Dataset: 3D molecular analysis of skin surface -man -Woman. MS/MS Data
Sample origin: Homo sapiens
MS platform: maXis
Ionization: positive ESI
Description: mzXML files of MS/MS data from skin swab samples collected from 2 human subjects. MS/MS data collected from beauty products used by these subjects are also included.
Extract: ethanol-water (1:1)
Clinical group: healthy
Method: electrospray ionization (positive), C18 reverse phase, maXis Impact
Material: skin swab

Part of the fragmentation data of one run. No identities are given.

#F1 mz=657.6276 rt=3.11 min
ProductMz	Relative intensity
603.209	45
594.493	55
593.658	56
544.178	59
518.213	46
485.082	44
481.889	44
441.988	45
387.110	48
381.136	56
331.156	46
303.927	59
297.125	42
288.098	56
285.122	100
263.073	45
257.072	46
252.037	48
208.791	47
181.042	42
176.038	42
155.068	44

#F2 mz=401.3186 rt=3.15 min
ProductMz	Relative intensity
383.145	100
371.172	42
356.113	72
351.131	57
321.091	44
319.094	45
310.082	47
307.099	51
293.064	42
276.048	42
265.078	66
250.054	44
246.740	44
246.073	43
240.069	46
231.092	81
226.057	46
219.086	80
217.086	91
215.071	51
207.071	48
167.070	84

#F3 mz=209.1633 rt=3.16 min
ProductMz	Relative intensity
191.070	100
179.027	40
177.053	41
169.037	50
167.069	26
149.938	37
149.062	51
148.043	44
134.035	30
132.056	31
131.052	42
128.060	41
125.984	36
120.056	58
119.053	46
111.900	29
110.068	32
107.049	42
104.057	51
102.097	39
101.096	55
92.026	39

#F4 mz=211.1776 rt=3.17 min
ProductMz	Relative intensity
209.083	67
177.059	80
169.120	56
167.069	79
149.057	69
134.039	70
129.991	31
125.986	59
114.102	100
109.064	57
106.862	56
99.860	77
95.084	31
93.073	48

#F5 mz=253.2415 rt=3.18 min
ProductMz	Relative intensity
251.125	70
238.102	80
231.051	100
222.051	46
213.091	46
208.920	63
208.133	76
207.104	72
207.046	87
189.109	91
188.062	54
135.043	52
109.062	50

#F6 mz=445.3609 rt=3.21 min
ProductMz	Relative intensity
443.311	72
443.136	78
422.722	81
399.116	100
398.984	57
382.135	98
373.091	67
332.098	83
322.133	93
315.239	62
309.170	57
278.773	60
277.880	74
269.045	57
255.051	71
246.996	86
239.089	76
207.132	60
195.018	79
181.050	72
135.954	78
92.993	57

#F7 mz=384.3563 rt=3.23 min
ProductMz	Relative intensity
382.231	80
381.196	92
375.212	85
374.704	78
373.722	87
373.217	85
356.166	70
352.077	68
337.209	97
319.088	73
305.042	70
255.102	67
254.140	93
237.075	100
235.137	67
218.102	80
207.061	68
205.090	68
202.064	72
133.103	82
133.087	95
127.038	70

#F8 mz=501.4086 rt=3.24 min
ProductMz	Relative intensity
499.258	37
499.162	100
498.158	49
457.114	38
443.120	37
442.132	37
390.843	37
353.134	40
351.707	36
329.096	38
327.189	38
325.941	41
324.183	46
323.106	38
297.071	40
287.134	36
285.124	43
271.732	37
263.225	38
260.097	34
183.051	34
133.081	41

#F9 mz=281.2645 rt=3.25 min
ProductMz	Relative intensity
269.980	92
268.090	73
264.945	66
263.122	54
235.128	78
235.091	58
229.119	69
225.027	76
207.107	95
197.153	66
194.927	68
190.982	100
187.117	66
175.111	85
165.970	73
161.099	97
152.114	81
147.082	68
133.071	75
129.998	69
113.976	64
107.048	78

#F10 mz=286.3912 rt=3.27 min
ProductMz	Relative intensity
268.243	34
266.077	100
245.117	58
243.975	72
204.988	64
153.024	85
98.072	68

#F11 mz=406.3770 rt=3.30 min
ProductMz	Relative intensity
404.215	53
403.733	88
403.214	41
395.220	100
391.438	67
391.210	43
387.104	47
365.084	64
364.115	43
357.865	47
351.208	45
317.125	50
254.140	59
240.131	46
235.094	49
232.126	49
229.138	42
225.074	41
209.082	44
204.954	42
179.112	46
172.993	49

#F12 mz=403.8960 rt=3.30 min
ProductMz	Relative intensity
401.258	81
401.127	64
392.750	84
385.180	64
384.735	67
383.245	59
381.141	83
378.179	73
365.148	67
357.143	59
344.989	63
341.068	64
320.162	64
317.742	59
312.135	73
297.071	79
265.163	100
233.085	60
223.088	74
207.141	74
205.085	87
171.030	73

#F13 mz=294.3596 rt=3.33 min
ProductMz	Relative intensity
279.145	43
274.224	38
266.103	43
253.078	42
250.836	47
247.059	39
243.128	36
237.084	36
233.121	30
213.083	37
211.104	42
211.071	53
191.106	50
175.106	43
161.135	38
160.133	100
142.119	38
127.164	44
107.045	72
102.090	63
100.970	36
86.083	39

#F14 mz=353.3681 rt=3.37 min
ProductMz	Relative intensity
351.277	65
351.213	97
351.085	67
337.126	69
336.155	57
322.081	79
310.082	76
295.157	93
293.089	57
267.098	55
264.917	55
249.194	67
239.102	76
227.127	64
224.979	59
217.057	64
215.007	67
204.066	62
189.128	85
169.069	60
139.076	71
109.027	100

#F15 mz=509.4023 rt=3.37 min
ProductMz	Relative intensity
507.249	17
481.201	14
479.160	14
432.152	16
383.156	13
374.150	19
361.065	13
344.096	26
343.133	18
343.099	25
326.007	13
325.231	13
325.097	16
313.208	14
225.107	14
219.067	18
199.056	20
198.065	13
182.048	17
181.049	100
147.113	13
137.137	13

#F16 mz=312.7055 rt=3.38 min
ProductMz	Relative intensity
311.179	41
310.173	37
297.148	95
285.996	57
280.204	43
279.134	100
276.201	48
275.078	61
270.052	44
268.152	42
252.045	37
247.163	38
235.073	37
217.125	37
211.075	41
202.067	45
198.082	47
195.096	37
181.050	36
133.060	40
129.047	47
107.033	36

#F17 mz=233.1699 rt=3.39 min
ProductMz	Relative intensity
229.072	32
215.139	35
213.130	70
209.857	64
207.050	55
193.998	52
191.068	44
174.125	26
173.006	36
165.026	42
157.992	100
149.943	18
143.993	35
126.098	55
107.011	57
100.027	37

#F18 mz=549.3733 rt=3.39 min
ProductMz	Relative intensity
547.169	66
526.977	93
517.184	61
492.237	61
483.168	75
466.191	75
462.162	85
435.094	80
429.163	76
411.830	63
387.136	83
369.301	100
327.273	59
327.096	73
321.061	61
315.085	71
295.133	71
215.043	95
205.964	63
177.086	64
118.941	71
115.963	59

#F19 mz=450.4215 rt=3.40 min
ProductMz	Relative intensity
448.268	100
448.196	54
447.748	91
440.762	54
440.260	48
439.789	42
439.250	98
413.112	40
412.206	46
403.146	59
395.231	59
337.196	43
310.201	44
305.168	40
299.095	49
285.177	54
284.158	49
279.153	43
277.059	56
199.072	46
176.090	40
166.091	49

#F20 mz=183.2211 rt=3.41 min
ProductMz	Relative intensity
167.098	13
167.065	14
159.207	7
158.954	8
157.138	13
156.204	3
156.169	12
156.139	100
155.101	11
153.051	11
143.959	13
141.959	23
139.036	9
137.038	11
114.965	10
101.949	14
97.968	13
96.986	15

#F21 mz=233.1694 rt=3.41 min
ProductMz	Relative intensity
217.959	59
215.081	42
214.104	100
211.087	53
204.089	68
203.107	30
193.998	53
190.969	62
189.959	64
175.154	67
99.987	48

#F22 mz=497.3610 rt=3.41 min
ProductMz	Relative intensity
439.234	19
433.875	19
390.703	28
358.043	24
323.887	26
313.087	76
299.126	21
296.083	19
295.076	28
291.990	25
235.052	24
204.078	19
169.051	62
159.991	23
152.046	19
151.039	100
141.052	22
140.068	27
125.057	21
123.043	20
110.980	20
89.913	24

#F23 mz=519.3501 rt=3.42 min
ProductMz	Relative intensity
505.222	70
480.582	90
431.913	100
414.120	88
386.060	63
385.228	72
375.017	67
337.971	65
335.025	62
325.085	73
323.218	77
296.838	63
244.004	60
207.939	77
207.073	63
200.084	98
199.063	58
191.090	65
188.866	92
145.052	67
131.087	83
108.059	72

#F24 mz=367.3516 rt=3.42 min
ProductMz	Relative intensity
365.198	100
365.168	42
365.122	43
349.202	40
336.977	49
331.183	47
300.108	51
295.168	38
286.013	67
281.175	55
279.063	53
275.994	48
256.895	47
252.162	48
225.105	51
219.015	51
210.091	40
208.105	39
199.091	42
181.121	43
181.065	57
163.036	38

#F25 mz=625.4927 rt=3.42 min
ProductMz	Relative intensity
623.202	37
613.159	34
605.272	34
589.824	44
550.676	42
526.498	41
495.178	37
475.062	36
411.504	47
395.160	33
359.113	35
351.179	36
343.101	35
293.073	36
265.140	100
253.063	36
233.074	43
229.123	34
227.065	51
198.121	34
195.061	44
181.049	70

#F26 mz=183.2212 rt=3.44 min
ProductMz	Relative intensity
159.971	23
157.168	16
156.194	11
156.140	100
143.092	30
141.958	52
138.973	33
119.045	43
99.968	30

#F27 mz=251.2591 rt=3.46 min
ProductMz	Relative intensity
249.716	17
249.257	59
249.146	100
249.069	42
235.123	36
234.150	31
233.046	50
221.066	59
217.164	44
217.140	43
217.120	49
212.007	66
211.055	56
207.082	38
194.076	52
191.099	39
189.126	30
178.020	53
151.142	42
145.031	35
123.082	48
119.028	50

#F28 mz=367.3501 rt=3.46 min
ProductMz	Relative intensity
365.224	100
365.199	100
331.020	61
329.126	67
314.076	79
309.163	57
301.101	69
267.173	76
264.969	56
252.127	73
251.131	100
241.067	63
234.117	57
234.068	61
222.124	54
178.081	63
167.072	67
161.055	57
137.166	69
120.841	67
105.068	63
88.019	67

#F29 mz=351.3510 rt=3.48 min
ProductMz	Relative intensity
349.190	100
334.305	40
334.065	35
333.186	37
318.937	34
309.113	51
295.162	43
293.131	38
290.131	35
253.035	44
246.151	38
235.089	73
231.107	35
231.049	45
209.115	36
199.123	43
195.094	34
169.036	39
160.087	48
129.068	54
109.854	41
108.047	38

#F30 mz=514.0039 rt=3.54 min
ProductMz	Relative intensity
511.324	68
511.167	76
504.298	68
494.303	73
480.182	63
472.136	100
471.168	81
457.150	76
456.155	74
433.102	73
379.075	65
353.727	82
353.200	81
352.001	76
337.211	71
311.114	90
289.125	69
271.101	68
207.145	76
199.061	69
197.073	69
167.068	82
